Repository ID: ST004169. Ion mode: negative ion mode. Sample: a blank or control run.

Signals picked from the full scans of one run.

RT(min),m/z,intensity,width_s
11.04,114.950,4.5e4,29
11.07,263.031,9.2e4,172
11.07,277.183,6.7e4,32
11.07,125.096,6.6e4,29
11.07,112.014,4.3e4,22
11.07,406.043,4.1e4,14
11.11,172.096,6.1e4,44
11.11,309.027,5.9e4,25
11.14,145.122,5.6e4,33
11.14,211.025,4.8e4,23
11.14,108.044,4.5e4,41
11.18,208.014,9.6e4,10
11.18,172.105,6.6e4,113
11.18,139.050,6.0e4,23
11.18,172.969,5.2e4,23
11.21,156.942,1.2e5,190
11.21,149.008,8.3e4,101
11.21,228.999,7.4e4,150
11.21,159.001,7.3e4,49
11.21,134.034,6.2e4,28
11.21,169.909,5.4e4,39
11.21,118.007,5.2e4,14
11.24,368.054,8.0e4,17
11.24,153.029,7.4e4,136
11.24,140.034,7.1e4,50
11.24,238.107,6.6e4,46
11.24,156.101,5.8e4,41
11.24,166.956,5.5e4,8
11.28,149.987,1.6e5,25
11.28,136.008,1.5e5,28
11.28,221.030,5.1e4,28
11.28,116.042,5.0e4,20
11.28,266.031,3.9e4,21
11.32,155.045,4.9e4,52
11.32,243.024,4.7e4,20
11.35,238.036,7.2e4,95
11.35,177.091,6.8e4,26
11.35,183.030,6.7e4,73
11.35,301.010,5.7e4,12
11.35,260.041,4.8e4,39
